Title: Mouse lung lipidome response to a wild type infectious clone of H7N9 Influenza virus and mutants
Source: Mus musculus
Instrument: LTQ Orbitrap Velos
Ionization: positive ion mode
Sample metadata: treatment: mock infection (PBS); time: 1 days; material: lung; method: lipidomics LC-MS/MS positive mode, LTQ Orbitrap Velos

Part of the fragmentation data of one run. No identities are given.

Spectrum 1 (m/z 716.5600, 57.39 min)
"Product m/z","Relative intensity"
"698.634","2043"
"575.556","1030"
"404.294","205"
"392.252","270"
"379.094","260"
"378.254","10000"
"364.251","3599"
"353.288","1048"
"350.193","307"
"339.256","2544"
"184.012","220"

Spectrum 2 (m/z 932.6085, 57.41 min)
"Product m/z","Relative intensity"
"915.744","2045"
"914.761","10000"
"896.793","2825"
"887.911","2742"
"876.780","1548"
"874.646","2008"
"872.745","1606"
"869.911","2993"
"850.619","1256"
"809.980","1255"
"796.828","1620"
"762.526","1160"
"756.655","1847"
"714.529","1503"
"627.656","7886"
"608.432","1503"
"311.098","1163"
"286.965","1583"

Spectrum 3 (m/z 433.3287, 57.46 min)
"Product m/z","Relative intensity"
"424.009","411"
"416.350","827"
"415.392","2333"
"388.400","608"
"345.177","400"
"322.917","3157"
"320.927","4375"
"319.008","421"
"307.161","2717"
"293.138","2693"
"289.085","9009"
"275.076","10000"
"210.982","641"
"148.962","2097"
"141.066","6401"
"127.052","6118"
"99.097","1802"
"85.091","3008"

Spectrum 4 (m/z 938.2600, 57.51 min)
"Product m/z","Relative intensity"
"919.778","2929"
"878.426","10000"
"869.544","2855"
"850.151","3333"
"835.740","3943"
"756.371","3981"
"731.699","3543"
"624.478","5676"
"528.511","2764"
"447.211","7800"
"446.360","3788"
"445.216","2879"
"429.243","5271"
"371.200","8957"
"357.213","4486"
"355.109","5710"
"340.999","7329"
"302.307","3424"

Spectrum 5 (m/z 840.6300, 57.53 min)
"Product m/z","Relative intensity"
"822.869","240"
"782.659","521"
"781.650","487"
"780.662","414"
"655.669","1121"
"186.026","331"
"185.038","1814"
"184.028","10000"

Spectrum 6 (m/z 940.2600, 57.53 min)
"Product m/z","Relative intensity"
"923.722","1492"
"923.015","1788"
"922.052","10000"
"904.732","1881"
"879.975","1836"
"807.725","1578"
"795.382","3004"
"756.691","1493"
"613.547","1410"
"579.491","1347"
"449.211","1976"
"447.257","2737"
"445.463","1440"
"372.145","2663"
"358.230","1409"
"341.278","1209"
"283.134","1631"
"249.236","1506"

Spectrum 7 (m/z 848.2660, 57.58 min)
"Product m/z","Relative intensity"
"830.768","1532"
"829.864","1129"
"789.645","2578"
"788.634","2448"
"787.715","629"
"707.673","4805"
"706.678","1483"
"519.165","2993"
"503.170","1244"
"445.133","8193"
"429.136","5352"
"371.140","10000"
"355.087","9189"
"341.031","3169"
"297.082","993"
"281.058","2206"
"266.995","1848"
"184.050","3135"

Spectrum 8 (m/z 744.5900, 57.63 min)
"Product m/z","Relative intensity"
"685.598","1026"
"684.615","1655"
"603.618","6641"
"504.406","752"
"480.469","230"
"184.060","10000"

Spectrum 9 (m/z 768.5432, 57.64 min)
"Product m/z","Relative intensity"
"725.591","3394"
"709.632","5659"
"708.780","613"
"628.349","500"
"627.612","10000"
"184.076","274"

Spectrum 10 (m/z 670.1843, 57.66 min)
"Product m/z","Relative intensity"
"429.087","2229"
"418.993","642"
"400.982","959"
"359.027","10000"
"355.068","4761"
"341.016","6289"
"312.296","3140"
"311.293","3093"
"299.060","1674"
"285.008","2671"
"284.265","3030"
"283.262","3364"
"281.050","1205"
"239.094","1631"
"225.042","2939"
"221.083","3235"
"167.055","815"
"149.044","3135"

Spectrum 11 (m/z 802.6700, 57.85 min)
"Product m/z","Relative intensity"
"784.733","988"
"783.791","248"
"760.606","788"
"759.625","10000"
"758.678","658"
"744.720","231"
"743.651","400"
"742.752","253"
"679.655","1127"
"678.660","1366"
"661.675","1776"
"640.702","3413"
"537.428","249"
"418.359","818"
"386.284","422"
"385.344","243"
"184.982","313"
"184.030","1587"

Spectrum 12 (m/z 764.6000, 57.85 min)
"Product m/z","Relative intensity"
"764.605","424"
"721.508","232"
"186.077","1011"
"185.076","2413"
"184.072","10000"

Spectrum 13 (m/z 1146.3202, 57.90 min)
"Product m/z","Relative intensity"
"1112.257","10000"
"1111.168","1676"
"1096.320","962"
"577.186","353"
"504.058","784"
"503.167","817"
"446.154","345"
"445.202","869"
"430.117","2004"
"429.146","2769"
"372.157","452"
"371.161","700"
"356.119","1348"
"355.043","2190"
"341.083","1063"
"282.045","392"
"281.023","1153"
"266.947","380"

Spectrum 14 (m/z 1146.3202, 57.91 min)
"Product m/z","Relative intensity"
"1111.198","10000"
"1095.167","514"
"577.023","348"
"519.163","298"
"503.123","1821"
"445.197","892"
"429.097","4375"
"371.149","977"
"355.069","3447"
"340.982","1318"
"325.123","408"
"281.022","1028"
"267.005","436"

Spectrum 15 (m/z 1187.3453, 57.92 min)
"Product m/z","Relative intensity"
"1170.031","9644"
"1156.148","5142"
"1129.726","4543"
"1125.692","5068"
"1071.999","5386"
"1028.254","5439"
"973.513","4722"
"956.973","6577"
"873.362","10000"
"833.708","7031"
"786.716","4348"
"741.592","4302"
"686.826","6250"
"613.427","4705"
"559.616","5376"
"444.957","5757"
"427.338","5254"
"257.094","6650"

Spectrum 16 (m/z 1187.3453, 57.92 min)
"Product m/z","Relative intensity"
"1178.483","7072"
"1169.086","10000"
"1127.790","5831"
"1099.870","3983"
"1048.069","3937"
"1038.528","3848"
"1021.463","5353"
"861.781","5449"
"815.701","6932"
"811.644","8116"
"797.800","3855"
"793.315","3969"
"774.716","4169"
"769.016","5140"
"758.718","4005"
"704.805","6275"
"629.942","7570"
"609.123","6498"

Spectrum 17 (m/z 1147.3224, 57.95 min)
"Product m/z","Relative intensity"
"1114.213","10000"
"1112.745","911"
"506.383","694"
"505.236","631"
"503.203","949"
"432.262","567"
"431.222","1625"
"430.134","2059"
"429.237","1677"
"372.174","932"
"371.173","627"
"357.124","997"
"356.176","1232"
"355.145","2502"
"342.063","641"
"341.094","638"
"282.053","640"
"281.100","818"

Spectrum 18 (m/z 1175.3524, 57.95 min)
"Product m/z","Relative intensity"
"1113.276","3918"
"1112.465","1631"
"505.146","1179"
"504.106","1897"
"503.237","2356"
"445.221","2581"
"431.102","2424"
"430.313","4902"
"429.164","8608"
"371.029","1375"
"357.000","3716"
"355.976","3599"
"355.004","10000"
"342.069","1859"
"341.045","3354"
"295.176","1111"
"281.073","1644"
"267.061","1593"

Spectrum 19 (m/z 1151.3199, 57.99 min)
"Product m/z","Relative intensity"
"1116.368","10000"
"1115.738","5764"
"1114.260","814"
"1100.253","570"
"505.200","507"
"433.094","505"
"432.105","1378"
"431.070","2438"
"430.069","1567"
"429.153","1334"
"373.113","527"
"358.032","948"
"357.092","2038"
"356.131","1301"
"355.067","1626"
"343.059","562"
"340.911","521"
"283.001","813"

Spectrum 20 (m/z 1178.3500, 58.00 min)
"Product m/z","Relative intensity"
"1161.152","1758"
"1115.335","10000"
"1114.056","1814"
"579.177","1755"
"446.151","2272"
"445.187","2637"
"432.055","1852"
"431.137","3933"
"430.192","4485"
"429.134","8257"
"372.204","2292"
"371.264","2610"
"357.103","4988"
"356.122","4302"
"355.170","8066"
"342.089","2517"
"340.959","2876"
"281.050","5361"

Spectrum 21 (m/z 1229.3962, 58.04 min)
"Product m/z","Relative intensity"
"1170.807","8438"
"1138.209","5854"
"1084.869","6313"
"981.017","3237"
"974.693","10000"
"917.745","2430"
"907.271","7310"
"866.409","9014"
"821.797","5820"
"815.723","2798"
"813.604","7402"
"785.683","3906"
"734.791","3018"
"688.322","1192"
"454.686","2898"
"341.766","2040"

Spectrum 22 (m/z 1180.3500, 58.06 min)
"Product m/z","Relative intensity"
"1117.414","8228"
"1116.352","2861"
"448.071","2544"
"447.203","2817"
"433.193","3286"
"432.160","10000"
"431.128","7847"
"430.215","3489"
"429.154","2576"
"359.121","4058"
"358.086","5410"
"357.176","2710"
"356.060","6367"
"355.064","8096"
"345.050","2905"
"343.128","3120"
"282.193","2479"
"281.061","2976"

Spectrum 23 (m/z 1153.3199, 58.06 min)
"Product m/z","Relative intensity"
"1118.283","10000"

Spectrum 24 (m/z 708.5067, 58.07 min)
"Product m/z","Relative intensity"
"663.450","896"
"607.388","4922"
"551.326","10000"
"495.264","7568"
"439.200","585"
"184.072","966"

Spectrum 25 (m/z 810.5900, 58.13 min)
"Product m/z","Relative intensity"
"752.621","347"
"751.628","10000"
"750.937","2629"
"669.693","1026"
"627.591","1960"
"184.036","1512"

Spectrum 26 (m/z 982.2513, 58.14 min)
"Product m/z","Relative intensity"
"965.008","2311"
"964.047","2058"
"922.814","691"
"921.976","1002"
"920.071","672"
"835.890","624"
"519.270","1526"
"503.186","1103"
"445.155","5010"
"429.147","5361"
"415.080","1624"
"371.081","7256"
"355.203","10000"
"341.031","5352"
"325.066","1581"
"283.240","604"
"281.019","5625"
"266.961","1975"

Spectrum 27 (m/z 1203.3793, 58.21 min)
"Product m/z","Relative intensity"
"1186.383","8472"
"1169.914","3066"
"1166.841","3357"
"1144.719","9263"
"1144.027","4045"
"1141.176","10000"
"1077.037","4529"
"1034.082","3167"
"1014.632","3396"
"930.166","4143"
"859.788","4851"
"844.384","4854"
"817.201","4387"
"808.726","3845"
"768.554","4937"
"579.644","4841"
"570.485","3396"
"415.165","5762"

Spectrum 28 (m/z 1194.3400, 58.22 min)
"Product m/z","Relative intensity"
"1178.334","10000"
"1177.354","6573"
"1106.304","2205"
"1103.089","2569"
"1066.865","2868"
"952.632","3863"
"906.806","2690"
"881.267","3346"
"835.709","2494"
"834.070","5173"
"827.108","2545"
"798.609","2195"
"784.856","2052"
"699.629","2901"
"603.682","2757"
"571.674","2329"
"455.128","3202"
"371.236","3296"

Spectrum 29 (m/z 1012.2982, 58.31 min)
"Product m/z","Relative intensity"
"994.329","3315"
"977.374","3535"
"963.338","10000"
"962.453","2028"
"956.672","2310"
"897.748","962"
"715.181","825"
"519.258","1221"
"503.162","6719"
"445.080","1327"
"429.182","7183"
"415.149","994"
"371.037","1719"
"355.127","4456"
"340.973","3306"
"281.020","2769"
"267.148","869"
"249.097","860"

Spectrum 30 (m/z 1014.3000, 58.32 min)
"Product m/z","Relative intensity"
"995.928","4778"
"978.987","4478"
"965.385","10000"
"964.723","2737"
"818.538","3604"
"505.148","7988"
"502.983","3591"
"445.079","2500"
"431.221","3479"
"430.070","4846"
"429.222","7563"
"371.043","2323"
"356.177","2749"
"355.162","3420"
"340.902","3538"
"281.144","4536"
"266.913","4209"
"249.148","2290"

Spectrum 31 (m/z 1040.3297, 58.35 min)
"Product m/z","Relative intensity"
"978.326","5137"
"964.363","5679"
"963.611","2004"
"810.620","1320"
"504.102","10000"
"503.146","7119"
"446.116","2290"
"445.194","2646"
"430.174","7529"
"429.099","9238"
"371.092","3276"
"356.055","5234"
"355.001","6509"
"342.047","4121"
"341.050","4443"
"282.146","2213"
"281.099","7222"
"266.975","2007"

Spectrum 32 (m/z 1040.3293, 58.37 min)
"Product m/z","Relative intensity"
"1021.957","641"
"980.786","546"
"977.354","2317"
"963.319","4880"
"962.331","1276"
"725.357","586"
"519.086","486"
"503.201","9365"
"445.200","3035"
"430.026","681"
"429.199","10000"
"415.074","636"
"371.168","2412"
"355.154","6680"
"341.066","3276"
"325.058","620"
"281.065","5088"
"267.078","1813"

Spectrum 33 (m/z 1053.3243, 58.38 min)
"Product m/z","Relative intensity"
"1036.106","3768"
"1035.125","10000"
"1024.038","6816"
"1022.986","4031"
"1008.817","3858"
"1007.765","4176"
"993.010","5762"
"820.805","3360"
"811.989","3813"
"757.845","3340"
"750.818","4074"
"713.323","5331"
"557.791","4295"
"482.393","4654"
"442.527","5215"
"401.091","3227"
"311.357","3986"
"304.189","3246"

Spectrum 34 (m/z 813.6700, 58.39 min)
"Product m/z","Relative intensity"
"795.712","1538"
"794.781","844"
"754.601","1249"
"753.605","2367"
"752.555","526"
"629.620","320"
"628.691","447"
"186.052","347"
"184.976","1659"
"184.002","10000"

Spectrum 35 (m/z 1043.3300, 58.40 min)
"Product m/z","Relative intensity"
"980.424","5488"
"966.427","10000"
"522.344","2556"
"505.306","5801"
"504.258","7178"
"432.099","2455"
"431.290","8335"
"430.156","7529"
"429.161","6865"
"373.180","2749"
"358.171","3247"
"357.186","4087"
"356.169","5801"
"355.174","8774"
"327.940","3206"
"283.115","2903"
"282.132","7920"
"281.081","6562"

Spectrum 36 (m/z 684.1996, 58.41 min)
"Product m/z","Relative intensity"
"475.001","592"
"429.087","3489"
"418.993","690"
"400.983","1091"
"359.027","10000"
"355.069","5972"
"341.017","6069"
"299.061","1682"
"295.102","288"
"285.008","2238"
"281.050","1202"
"266.998","310"
"239.094","1904"
"225.042","3120"
"223.062","613"
"221.083","3518"
"167.055","691"
"149.044","2969"

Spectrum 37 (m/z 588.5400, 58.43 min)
"Product m/z","Relative intensity"
"572.394","229"
"571.603","4768"
"570.638","10000"
"558.719","1105"
"553.576","5503"
"552.621","539"
"543.553","385"
"530.243","212"
"528.653","342"
"525.378","453"
"389.407","255"
"315.285","2749"
"314.302","3657"
"313.297","2235"
"286.235","379"
"285.326","205"
"283.336","305"
"262.286","7080"

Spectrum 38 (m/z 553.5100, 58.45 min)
"Product m/z","Relative intensity"
"298.248","237"
"296.342","244"
"241.193","883"
"240.204","9091"
"239.208","10000"
"222.183","896"
"221.191","997"
"166.117","322"
"165.098","454"
"152.181","345"
"151.098","578"
"139.183","237"
"138.090","398"
"137.076","1051"
"126.083","223"
"125.081","557"
"124.096","477"
"123.064","1249"

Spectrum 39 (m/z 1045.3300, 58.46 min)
"Product m/z","Relative intensity"
"1026.973","6831"
"983.944","3811"
"982.481","10000"
"981.734","3057"
"968.281","6567"
"730.302","3047"
"712.573","2981"
"508.338","7090"
"507.232","4321"
"506.406","3633"
"504.185","5732"
"502.966","4297"
"433.098","4634"
"432.221","4080"
"431.217","8657"
"429.196","6230"
"357.139","5532"
"282.087","3088"

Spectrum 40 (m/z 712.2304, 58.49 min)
"Product m/z","Relative intensity"
"695.722","1044"
"694.746","2874"
"693.721","1078"
"666.639","2472"
"653.560","2100"
"622.631","1262"
"618.168","1077"
"614.688","2089"
"593.205","4131"
"587.705","931"
"571.559","1132"
"551.638","1522"
"503.205","2367"
"439.502","1114"
"429.264","10000"
"425.472","987"
"371.162","1197"
"297.136","936"

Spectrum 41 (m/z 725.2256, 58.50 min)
"Product m/z","Relative intensity"
"707.657","1158"
"706.677","523"
"682.642","1786"
"681.645","2764"
"680.557","1214"
"666.531","1256"
"627.630","1087"
"624.492","633"
"601.595","10000"
"600.646","1583"
"579.607","1304"
"578.655","277"
"441.398","303"
"386.331","258"
"365.328","1162"
"364.269","2356"
"362.317","726"
"361.320","517"

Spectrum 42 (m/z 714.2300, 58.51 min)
"Product m/z","Relative intensity"
"697.882","3613"
"696.758","10000"
"695.683","3941"
"642.534","2813"
"617.583","2003"
"602.536","1695"
"595.199","2991"
"593.382","5070"
"538.277","2166"
"447.353","2331"
"439.482","2852"
"431.156","8648"
"430.211","4814"
"429.078","3135"
"335.301","2014"
"309.262","3990"
"283.249","3770"
"266.276","6395"

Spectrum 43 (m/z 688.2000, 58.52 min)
"Product m/z","Relative intensity"
"433.083","2303"
"431.085","3081"
"363.022","4377"
"362.024","4729"
"361.024","10000"
"360.027","4087"
"359.031","3306"
"358.067","2455"
"357.066","6040"
"345.012","2383"
"343.014","5391"
"341.016","2607"
"287.005","2443"
"227.038","2722"
"225.042","3113"
"223.079","3335"
"221.083","3484"
"149.044","4114"

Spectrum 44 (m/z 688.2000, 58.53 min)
"Product m/z","Relative intensity"
"671.349","573"
"655.206","282"
"433.782","424"
"433.083","8779"
"432.105","5933"
"431.109","10000"
"430.119","2742"
"429.204","1431"
"359.069","894"
"358.104","956"
"357.089","2064"
"356.114","617"
"355.076","674"
"345.073","852"
"343.979","720"
"343.032","1494"
"342.110","506"
"341.067","545"

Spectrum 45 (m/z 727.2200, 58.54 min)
"Product m/z","Relative intensity"
"709.413","1678"
"708.729","950"
"684.652","6069"
"683.657","10000"
"667.558","3665"
"629.693","5005"
"626.662","984"
"614.636","987"
"607.657","800"
"603.700","2903"
"602.631","7002"
"581.695","1665"
"415.138","1522"
"414.302","1448"
"390.236","2505"
"389.282","1318"
"365.374","1583"
"364.293","7349"

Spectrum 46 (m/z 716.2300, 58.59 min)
"Product m/z","Relative intensity"
"699.594","1109"
"698.649","6621"
"697.756","3667"
"653.612","1757"
"609.399","1603"
"575.666","2834"
"476.399","733"
"433.312","1007"
"406.453","705"
"378.294","10000"
"364.166","3015"
"357.149","1156"
"353.325","634"
"339.276","2610"
"311.316","790"
"310.339","782"
"309.307","1187"
"184.098","1161"

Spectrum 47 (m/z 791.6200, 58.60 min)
"Product m/z","Relative intensity"
"187.080","260"
"186.077","2090"
"185.076","3064"
"184.072","10000"
"124.999","356"

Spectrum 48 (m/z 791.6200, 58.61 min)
"Product m/z","Relative intensity"
"748.580","1028"
"747.541","619"
"732.673","204"
"650.566","1068"
"649.623","374"
"187.057","250"
"185.999","2083"
"184.987","3457"
"183.978","10000"

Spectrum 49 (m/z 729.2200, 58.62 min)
"Product m/z","Relative intensity"
"711.751","4763"
"710.635","3447"
"685.641","634"
"670.590","1582"
"669.552","2009"
"393.341","4146"
"392.293","6411"
"391.316","8315"
"390.278","10000"
"371.109","480"
"366.418","1409"
"365.292","3123"
"364.321","4648"
"356.135","679"
"340.280","1863"
"339.328","2229"
"337.399","753"
"184.112","746"

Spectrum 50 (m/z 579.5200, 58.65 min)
"Product m/z","Relative intensity"
"505.557","921"
"504.535","1095"
"323.304","1267"
"322.303","2445"
"321.307","1184"
"314.276","1560"
"313.292","1236"
"267.215","3121"
"266.264","10000"
"265.233","7779"
"248.207","2531"
"247.206","2033"
"241.225","1440"
"240.198","4307"
"239.201","4572"
"151.076","944"
"137.145","874"
"135.038","1229"

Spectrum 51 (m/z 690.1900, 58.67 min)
"Product m/z","Relative intensity"
"433.081","4131"
"365.022","2445"
"364.022","3373"
"363.023","10000"
"362.024","8015"
"361.024","9395"
"359.063","5552"
"358.066","3973"
"357.065","5598"
"345.012","7023"
"344.014","4198"
"343.014","5313"
"287.006","2776"
"227.038","3380"
"225.042","2597"
"223.079","4778"
"151.041","3628"
"149.044","4852"

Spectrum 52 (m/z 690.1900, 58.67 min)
"Product m/z","Relative intensity"
"673.357","324"
"672.566","450"
"549.597","312"
"435.044","4578"
"434.092","4856"
"433.072","10000"
"432.087","4563"
"431.087","3835"
"430.152","822"
"361.157","474"
"360.105","381"
"359.053","1456"
"358.032","933"
"357.124","1080"
"346.025","490"
"344.966","1229"
"344.050","676"
"342.970","996"

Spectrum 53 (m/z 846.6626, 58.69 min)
"Product m/z","Relative intensity"
"829.760","1346"
"828.706","3530"
"803.651","9224"
"801.756","2206"
"788.599","1018"
"787.606","3945"
"786.706","1284"
"783.863","898"
"723.635","1411"
"705.635","10000"
"684.813","605"
"663.580","964"
"661.639","8726"
"640.472","732"
"564.300","1016"
"562.318","617"
"547.392","644"
"184.001","2478"

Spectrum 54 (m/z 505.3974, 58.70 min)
"Product m/z","Relative intensity"
"496.820","732"
"488.409","3403"
"487.518","10000"
"486.559","1356"
"470.410","734"
"469.510","1770"
"460.372","3955"
"459.421","1151"
"447.409","2278"
"445.468","1409"
"442.343","621"
"417.187","1203"
"391.342","688"
"311.211","917"
"283.083","1301"
"281.068","1147"
"221.164","660"
"193.199","711"

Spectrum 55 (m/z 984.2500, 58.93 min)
"Product m/z","Relative intensity"
"966.054","2632"
"447.118","6820"
"446.206","3661"
"445.172","7630"
"431.088","4670"
"430.141","3316"
"429.143","5321"
"373.191","5484"
"372.135","3982"
"371.224","8724"
"357.066","4535"
"356.061","3369"
"355.020","10000"
"343.079","2816"
"341.047","7297"
"282.045","2365"
"280.974","6838"
"266.976","2560"

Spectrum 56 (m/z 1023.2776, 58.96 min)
"Product m/z","Relative intensity"
"1006.056","8303"
"1004.913","10000"
"963.944","5524"
"960.243","2678"
"952.185","3335"
"936.977","3870"
"888.816","2897"
"887.752","2491"
"837.603","2395"
"835.814","6834"
"816.326","4437"
"742.535","3763"
"740.895","2878"
"679.713","3329"
"677.489","2369"
"555.329","2307"
"371.458","3314"
"284.233","2738"

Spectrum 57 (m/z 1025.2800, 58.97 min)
"Product m/z","Relative intensity"
"1007.867","10000"
"1006.999","6184"
"991.902","3325"
"989.852","2993"
"970.760","2208"
"869.794","2427"
"842.872","2774"
"835.561","4493"
"810.967","3245"
"807.640","5665"
"797.026","2450"
"795.705","1988"
"776.445","3875"
"755.778","1791"
"746.466","2403"
"646.628","2932"
"612.343","1848"
"431.310","2547"

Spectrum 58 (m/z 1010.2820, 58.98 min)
"Product m/z","Relative intensity"
"992.824","5228"
"991.841","3411"
"951.871","2133"
"950.025","2759"
"885.644","1473"
"796.728","2107"
"728.637","2714"
"727.573","2512"
"725.631","1655"
"519.136","2963"
"445.146","10000"
"429.096","3967"
"371.126","7645"
"355.044","8663"
"341.053","6740"
"281.048","5609"
"267.067","2422"
"249.036","2021"

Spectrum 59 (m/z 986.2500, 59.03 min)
"Product m/z","Relative intensity"
"968.109","3969"
"521.319","3725"
"449.314","6583"
"448.300","3611"
"447.264","8775"
"446.214","8436"
"433.172","3787"
"429.152","7531"
"374.136","6829"
"373.156","10000"
"372.124","3528"
"371.084","7488"
"357.133","9236"
"356.126","7494"
"355.043","9249"
"343.039","4655"
"282.178","3257"
"281.164","6539"

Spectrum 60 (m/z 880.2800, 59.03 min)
"Product m/z","Relative intensity"
"312.098","274"
"311.097","579"
"239.074","2275"
"238.078","2554"
"237.078","10000"
"223.062","347"
"163.059","414"
